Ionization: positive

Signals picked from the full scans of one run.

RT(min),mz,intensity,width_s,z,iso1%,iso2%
8.15,628.468,3.1e3,3,1,39,-
8.15,226.952,3.0e3,29,-,-,-
8.15,363.287,3.0e3,4,-,-,-
8.15,441.298,2.9e3,12,-,-,-
8.15,893.558,2.9e3,26,-,-,-
8.15,630.446,2.8e3,3,-,-,-
8.15,774.538,2.7e3,2,-,-,-
8.15,598.491,2.6e3,3,-,-,-
8.15,457.399,2.5e3,5,-,-,-
8.15,776.529,2.3e3,3,-,-,-
8.15,271.158,2.3e3,4,-,-,-
8.16,415.220,1.2e4,13,1,21,-
8.16,393.238,5.2e3,14,1,24,-
8.16,846.520,3.0e3,5,1,29,-
8.16,270.279,2.4e3,3,-,-,-
8.16,604.441,2.3e3,5,1,63,-
8.17,553.311,2.7e3,29,-,-,-
8.17,597.340,2.4e3,48,1,41,-
8.17,739.515,2.3e3,6,-,-,-
8.17,217.104,6.6e3,3,-,-,-
8.18,559.414,2.7e3,1,-,-,-
8.18,292.113,2.2e3,26,1,33,-
8.18,645.467,3.7e3,3,2,76,-
8.18,554.465,3.2e3,3,-,-,-
8.19,158.154,3.2e3,55,-,-,-
8.20,510.437,2.8e3,3,1,35,-
8.20,365.302,6.2e3,3,1,23,-
8.20,623.451,5.6e3,3,2,62,-
8.20,515.388,3.2e3,1,-,-,-
8.20,625.928,3.1e3,3,1,24,-
8.21,217.104,7.1e3,2,-,-,-
8.22,601.440,8.8e3,3,2,60,-
8.22,293.281,3.4e3,3,1,24,-
8.22,171.151,2.5e3,7,-,-,-
8.22,383.204,1.0e4,24,1,22,-
8.22,354.285,6.7e3,30,-,-,-
8.22,681.576,4.4e3,3,1,51,-
8.22,603.916,4.3e3,3,2,86,-
8.22,421.232,4.2e3,21,-,-,-
8.22,147.931,3.6e3,48,-,-,-
8.23,651.565,5.7e3,3,1,37,-
8.23,196.312,3.3e3,33,-,-,-
8.23,353.241,2.8e3,2,-,-,-
8.24,451.317,1.3e4,3,1,25,-
8.24,579.425,1.2e4,3,2,58,-
8.24,581.905,5.8e3,3,1,23,-
8.24,400.304,4.3e3,97,-,-,-
8.24,678.504,2.3e3,14,-,-,-
8.24,487.279,6.7e3,13,-,-,-
8.25,766.545,3.7e3,12,-,-,-
8.25,834.596,3.7e3,14,-,-,-
8.25,762.591,4.1e3,10,-,-,-
8.25,509.264,2.5e3,3,-,-,-
8.25,774.612,2.5e3,16,-,-,-
8.26,557.414,1.4e4,3,2,66,-
8.26,559.889,7.6e3,3,2,83,-
8.26,327.200,2.2e3,53,-,-,-
8.26,719.628,8.4e3,4,1,44,16
8.26,562.368,2.3e3,3,2,59,-
8.28,512.502,5.4e3,5,1,35,-
8.28,447.284,3.2e3,15,-,-,-
8.28,540.354,2.6e3,3,2,49,-
8.28,535.399,1.4e4,3,2,54,-
8.28,537.878,8.1e3,3,1,21,-
8.28,230.141,3.4e3,24,-,-,-
8.29,327.193,2.5e3,3,-,-,-
8.30,336.325,1.6e4,3,1,21,-
8.30,513.388,1.2e4,3,2,65,-
8.30,515.866,8.9e3,3,1,22,-
8.30,518.345,2.9e3,2,2,59,-
8.30,319.299,2.8e3,3,-,-,-
8.30,504.872,2.4e3,3,2,56,-
8.30,428.335,8.8e3,26,-,-,-
8.30,171.151,2.4e3,5,-,-,-
8.31,494.564,8.2e3,4,1,36,-
8.31,560.415,3.7e3,10,-,-,-
8.31,460.270,3.2e3,23,-,-,-
8.31,568.430,2.8e3,2,1,33,-
8.32,384.310,3.0e3,9,-,-,-
8.32,491.374,9.9e3,3,2,52,-
8.32,493.851,6.8e3,3,1,19,-
8.32,482.860,2.5e3,3,2,58,-
8.33,496.331,2.8e3,4,2,52,-
8.34,217.107,9.6e3,2,-,-,-
8.34,469.360,5.9e3,3,2,51,-
8.34,220.023,4.6e3,43,-,-,-
8.34,147.928,3.5e3,2,-,-,-
8.34,472.363,8.0e3,27,-,-,-
8.34,471.834,4.7e3,4,1,18,-
8.34,460.847,2.3e3,3,-,-,-
8.35,471.841,4.9e3,3,1,17,-
8.35,762.600,3.3e3,4,-,-,-
8.36,568.567,3.1e3,4,1,38,-
8.36,640.588,2.7e3,4,-,-,-
8.36,876.660,2.4e3,3,-,-,-
8.38,341.303,1.2e4,3,1,22,-
8.38,610.577,4.6e3,4,1,39,-
8.38,312.091,3.8e3,4,1,23,25
8.38,762.589,3.0e3,8,-,-,-
8.39,633.149,1.1e4,2,1,48,35
8.39,371.098,3.5e3,1,1,31,-
8.39,399.250,3.2e3,32,-,-,-
8.39,355.069,2.8e3,3,-,-,-
8.41,744.578,3.6e3,4,-,-,-
8.43,164.118,2.8e3,22,-,-,-
8.43,299.140,3.7e3,3,-,-,-
8.44,820.613,4.5e3,4,1,46,18
8.46,776.586,8.5e3,3,1,37,-
8.47,737.514,6.4e3,5,1,35,-
8.48,567.378,1.2e4,3,1,26,11
8.49,693.488,1.2e4,5,1,33,7
8.51,284.297,1.6e4,2,-,-,-
8.51,280.097,8.1e3,27,-,-,-
8.51,366.376,5.5e3,2,-,-,-
8.51,316.929,3.9e3,2,-,-,-
8.51,132.056,2.7e3,1,-,-,-
8.51,409.267,2.6e3,2,-,-,-
8.51,416.230,2.4e3,2,-,-,-
8.51,122.097,2.3e3,6,-,-,-
8.51,593.398,6.4e3,3,-,-,-
8.51,149.081,5.6e3,52,-,-,-
8.51,220.023,5.1e3,10,-,-,-
8.51,672.541,3.0e3,4,1,48,-
8.51,560.412,2.9e3,12,-,-,-
8.52,471.333,4.9e3,26,-,-,-
8.52,515.358,3.4e3,25,-,-,-
8.52,441.355,3.1e3,4,1,38,-
8.52,721.645,2.6e3,4,-,-,-
8.52,685.435,1.7e4,9,-,-,-
8.52,522.596,1.4e4,4,1,37,7
8.52,584.488,1.2e4,4,1,33,-
8.52,628.513,6.8e3,4,1,37,-
8.52,715.155,2.9e3,2,1,60,44
8.52,762.579,2.9e3,2,-,-,-
8.52,833.584,2.3e3,19,-,-,-
8.53,540.461,1.3e4,3,1,32,7
8.53,427.303,7.5e3,74,-,-,-
8.53,512.429,9.0e3,4,1,28,-
8.53,579.381,3.1e3,3,-,-,-
8.53,271.154,2.9e3,3,-,-,-
8.54,607.390,3.8e3,10,1,43,-
8.54,406.265,7.1e3,32,-,-,-
8.54,686.438,6.6e3,9,-,-,-
8.54,189.114,4.5e3,123,-,-,-
8.54,248.055,3.8e3,50,-,-,-
8.54,230.141,3.3e3,3,-,-,-
8.54,235.043,2.5e3,48,-,-,-
8.55,243.941,2.9e3,55,-,-,-
8.55,429.336,2.6e3,14,-,-,-
8.56,229.141,9.9e3,109,-,-,-
8.56,357.137,7.6e3,87,-,-,-
8.56,354.285,5.2e3,34,1,33,-
8.58,261.130,1.1e4,45,-,-,-
8.58,226.952,3.0e3,6,-,-,-
8.59,371.247,3.5e3,3,-,-,-
8.60,149.023,1.6e4,4,-,-,-
8.60,429.241,1.3e4,4,1,21,-
8.60,167.033,4.3e3,4,-,-,-
8.60,413.632,7.8e3,2,-,-,-
8.60,121.028,5.6e3,4,-,-,-
8.60,436.342,3.2e3,4,1,30,-
8.61,261.133,1.1e4,3,-,-,-
8.61,638.608,4.9e3,4,1,36,9
8.61,147.933,3.5e3,3,-,-,-
8.61,393.294,8.3e3,3,1,22,-
8.62,247.167,6.2e3,61,-,-,-
8.62,236.073,5.5e3,44,-,-,-
8.62,204.124,2.5e3,85,-,-,-
8.64,427.302,4.6e3,16,-,-,-
8.65,401.339,5.1e3,3,1,28,-
8.66,158.155,2.6e3,62,-,-,-
8.66,828.550,8.5e3,6,1,48,-
8.67,425.215,1.1e4,58,1,21,-
8.67,441.237,2.8e3,11,-,-,-
8.67,459.302,1.4e4,3,1,26,-
8.67,481.283,9.1e3,3,1,25,-
8.67,403.239,5.2e3,4,1,29,-
8.67,136.021,4.2e3,170,-,-,-
8.67,347.176,2.8e3,3,-,-,-
8.68,504.361,7.3e3,4,-,-,-
8.68,230.141,3.4e3,4,-,-,-
8.68,270.279,3.0e3,8,-,-,-
8.72,217.104,1.2e4,29,-,-,-
8.74,248.055,4.0e3,18,-,-,-
8.76,282.277,2.7e3,3,1,22,-
8.76,338.673,1.7e4,2,1,6,-
8.76,303.306,5.2e3,2,-,-,-
8.78,550.628,7.9e3,5,1,39,9
8.78,218.151,2.7e3,12,-,-,-
8.78,270.282,2.6e3,2,-,-,-
8.79,236.073,4.6e3,20,-,-,-
8.79,235.043,3.1e3,39,-,-,-
8.80,245.099,3.1e3,37,-,-,-
8.80,199.966,2.3e3,4,-,-,-
8.82,175.097,2.4e3,152,-,-,-
8.83,220.026,6.0e3,35,-,-,-
8.84,245.099,2.8e3,5,-,-,-
8.85,637.466,2.8e3,3,2,68,-
8.86,788.610,2.5e3,3,-,-,-
8.86,617.934,3.3e3,3,2,58,-
8.87,419.315,7.4e3,6,1,28,-
8.87,615.456,3.2e3,3,2,78,-
8.88,595.922,4.1e3,3,2,62,-
8.88,593.443,5.1e3,3,2,62,-
8.89,571.430,5.6e3,3,2,63,-
8.89,804.549,5.3e3,9,1,43,-
8.89,573.907,4.6e3,3,2,65,-
8.91,549.416,5.4e3,3,2,71,-
8.91,551.893,4.9e3,3,2,62,-
8.92,554.370,2.5e3,3,2,55,-
8.93,527.402,5.3e3,3,2,63,-
8.93,529.881,4.8e3,3,2,63,-
8.94,560.501,6.5e3,7,1,41,-
8.94,520.509,7.9e3,6,1,32,-
8.94,139.097,2.6e3,15,-,-,-
8.94,510.344,2.3e3,3,2,62,-
8.95,507.869,4.4e3,3,2,51,-
8.95,505.390,3.9e3,3,2,56,-
8.95,226.160,2.9e3,3,-,-,-
8.96,483.375,2.4e3,3,2,58,-
8.97,485.856,2.8e3,3,2,56,-
9.00,284.297,1.7e4,2,-,-,-
9.00,209.203,1.6e4,1,-,-,-
9.00,332.333,9.5e3,2,-,-,-
9.00,167.995,5.5e3,1,-,-,-
9.00,316.934,4.1e3,2,-,-,-
9.01,217.104,1.4e4,40,-,-,-
9.01,414.268,2.9e3,6,-,-,-
9.02,149.931,6.1e3,50,-,-,-
9.02,245.099,3.5e3,95,-,-,-
9.03,147.932,6.0e3,49,-,-,-
9.03,230.141,3.2e3,17,-,-,-
9.03,226.157,3.3e3,20,-,-,-
9.03,420.275,3.1e3,3,-,-,-
9.04,248.055,3.9e3,2,-,-,-
9.04,270.279,3.9e3,7,-,-,-
9.05,162.102,4.5e3,143,-,-,-
9.05,525.357,2.7e3,3,1,30,-
9.06,455.312,7.1e3,7,1,27,-
9.07,123.091,1.3e4,138,-,-,-
9.07,433.330,3.0e3,7,-,-,-
9.08,248.059,3.6e3,4,-,-,-
9.08,226.160,2.9e3,4,-,-,-
9.10,270.282,4.0e3,3,-,-,-
9.15,279.092,1.5e4,20,-,-,-
9.15,248.055,3.4e3,6,-,-,-
9.16,139.098,2.6e3,19,-,-,-
9.18,102.092,2.9e3,24,-,-,-
9.19,220.026,5.3e3,10,-,-,-
9.19,236.073,3.6e3,5,-,-,-
9.20,784.581,5.5e3,19,1,41,-
9.21,270.279,4.5e3,13,-,-,-
9.21,806.564,3.9e3,22,1,40,-
9.21,732.554,4.3e3,20,1,43,17
9.22,754.533,2.5e3,27,-,-,-
9.26,248.059,3.4e3,9,-,-,-
9.27,235.043,2.8e3,76,-,-,-
9.29,220.023,5.0e3,2,-,-,-
9.30,230.141,2.7e3,5,-,-,-
9.31,366.371,2.4e3,4,1,32,-
9.36,781.557,3.9e3,9,-,-,-
9.37,245.102,2.3e3,3,-,-,-
9.38,248.059,3.2e3,5,-,-,-
9.39,759.571,4.8e3,43,-,-,-
9.39,139.100,2.3e3,2,-,-,-
9.40,248.055,3.3e3,5,-,-,-
9.40,354.282,2.3e3,3,-,-,-
9.42,781.555,4.4e3,5,-,-,-
9.43,354.288,2.2e3,3,-,-,-
9.47,429.371,7.7e3,3,1,31,-
9.47,354.282,2.4e3,3,-,-,-
9.49,139.096,2.8e3,30,-,-,-
9.50,209.204,1.7e4,1,-,-,-
9.50,284.297,1.4e4,2,-,-,-
9.50,332.334,1.0e4,2,-,-,-
9.50,141.001,7.2e3,2,-,-,-
9.50,393.214,6.5e3,2,-,-,-
9.50,310.312,5.9e3,1,-,-,-
9.50,167.994,4.4e3,1,-,-,-
9.50,316.931,4.1e3,2,-,-,-
9.50,318.929,2.6e3,2,-,-,-
9.50,122.096,2.3e3,88,-,-,-
9.51,243.941,2.4e3,31,-,-,-
9.52,758.568,1.2e4,43,-,-,-
9.52,220.023,5.4e3,9,1,16,-
9.53,780.551,1.2e4,57,1,42,-
9.54,248.055,3.5e3,14,-,-,-
9.57,553.628,8.1e3,2,-,-,-
9.57,569.366,5.7e3,4,1,35,-
9.58,247.163,2.2e3,3,-,-,-
9.63,338.341,2.4e3,13,-,-,-
9.64,429.374,2.6e3,5,1,31,-
9.69,164.120,3.1e3,8,-,-,-
9.72,220.023,5.2e3,6,-,-,-
9.76,217.107,1.3e4,7,-,-,-
9.77,429.370,4.6e3,5,1,41,8
9.79,230.141,2.9e3,12,-,-,-
9.81,781.553,3.7e3,21,-,-,-
9.81,220.023,5.4e3,11,-,-,-
9.88,220.026,5.3e3,11,-,-,-
9.90,416.364,1.1e4,5,1,29,5
9.90,453.333,2.4e3,4,1,40,-
9.91,415.357,4.2e3,4,-,-,-
9.91,280.095,2.3e3,7,-,-,-
9.91,431.350,2.3e3,5,-,-,-
9.92,472.365,2.5e3,14,-,-,-
9.94,738.547,5.7e3,5,1,42,12
10.00,209.203,1.5e4,2,-,-,-
10.00,332.334,1.2e4,1,-,-,-
10.00,338.344,1.0e4,2,-,-,-
10.00,310.313,7.1e3,2,-,-,-
10.00,280.097,6.9e3,3,-,-,-
10.00,141.000,5.4e3,1,-,-,-
10.00,167.993,4.7e3,1,-,-,-
10.00,318.931,3.1e3,3,-,-,-
10.01,217.104,1.5e4,45,-,-,-
10.01,229.139,1.0e4,14,-,-,-
10.01,532.384,9.5e3,40,-,-,-
10.02,109.076,5.9e3,144,-,-,-
10.02,236.073,4.9e3,50,1,17,-
10.03,218.151,2.7e3,21,-,-,-
10.04,229.142,9.7e3,7,-,-,-
10.07,149.081,5.2e3,122,-,-,-
10.07,230.141,2.9e3,4,-,-,-
10.08,472.364,3.1e3,18,-,-,-
10.09,429.369,2.5e3,6,-,-,-
10.09,230.138,2.9e3,2,-,-,-
10.12,722.553,1.3e4,4,1,41,9
10.14,781.554,2.7e3,11,-,-,-
10.17,558.485,1.7e4,4,1,35,-
10.17,518.492,9.9e3,4,1,35,12
10.18,492.477,4.1e3,4,1,31,-
10.18,139.096,2.7e3,33,-,-,-
10.20,538.342,3.2e3,30,-,-,-
10.22,229.142,1.0e4,2,-,-,-
10.22,577.414,3.0e3,8,1,21,-
10.22,230.141,3.0e3,6,-,-,-
10.23,445.368,6.0e3,3,1,33,12
10.23,248.055,3.7e3,49,-,-,-
10.25,279.092,1.4e4,48,-,-,-
10.27,110.071,7.0e3,144,-,-,-
10.27,230.138,2.7e3,6,-,-,-
10.28,280.098,2.5e3,3,-,-,-
10.29,147.933,2.5e3,2,-,-,-
10.34,185.115,6.9e3,174,-,-,-
10.39,236.073,5.2e3,20,-,-,-
10.40,444.331,3.4e3,10,-,-,-
10.43,577.414,2.3e3,11,1,24,-
10.45,230.141,3.0e3,4,-,-,-
10.46,147.930,2.6e3,27,-,-,-
10.47,220.023,5.8e3,32,-,-,-
10.49,164.118,4.2e3,12,-,-,-
10.49,147.933,2.8e3,5,-,-,-
10.49,176.118,2.5e3,139,-,-,-
10.49,137.107,4.1e3,138,-,-,-
10.49,152.118,3.6e3,124,-,-,-
10.49,133.074,2.3e3,26,-,-,-
10.50,138.103,9.0e3,137,-,-,-
10.50,312.328,9.7e3,2,-,-,-
10.50,310.312,9.4e3,2,-,-,-
10.50,280.099,7.2e3,1,1,6,-
10.50,393.214,6.2e3,2,-,-,-
10.50,316.933,4.2e3,2,-,-,-
10.50,318.928,2.6e3,2,-,-,-
10.50,166.985,2.3e3,2,-,-,-
10.50,225.197,2.3e3,2,-,-,-
10.51,150.102,7.2e3,14,-,-,-
10.51,111.091,1.4e4,13,1,10,-
10.51,166.107,1.0e4,141,-,-,-
10.51,274.273,5.0e3,3,1,23,-
10.51,175.097,2.6e3,10,-,-,-
10.51,126.067,2.3e3,9,-,-,-
10.52,100.112,5.5e3,16,-,-,-
10.53,97.076,5.9e3,113,-,-,-
10.57,437.192,1.1e4,4,1,23,-
10.57,236.073,8.8e3,9,-,-,-
10.57,199.187,2.9e3,2,-,-,-
10.58,560.505,2.8e3,3,-,-,-
10.58,220.026,2.4e3,4,-,-,-
10.58,361.235,1.6e4,3,-,-,-
10.58,121.966,1.0e4,1,-,-,-
10.58,359.241,9.9e3,3,-,-,-
10.58,406.328,8.8e3,4,1,24,-
10.58,326.875,7.9e3,3,-,-,-
10.58,301.076,6.6e3,4,-,-,-
10.58,534.484,5.7e3,2,-,-,-
10.58,254.141,5.5e3,2,-,-,-
10.58,441.296,4.9e3,2,-,-,-
10.58,123.963,4.8e3,2,-,-,-
10.58,425.215,4.1e3,3,-,-,-
10.58,881.754,3.8e3,3,1,55,-
10.58,561.413,3.2e3,3,-,-,-
10.58,191.128,2.9e3,14,-,-,-
10.58,175.097,2.7e3,3,-,-,-
10.58,243.941,2.7e3,4,-,-,-
10.58,333.150,2.4e3,15,-,-,-
10.58,907.772,2.3e3,3,-,-,-
10.58,377.177,2.3e3,5,-,-,-
10.59,106.059,1.9e4,1,-,-,-
10.59,713.444,8.6e3,3,1,35,-
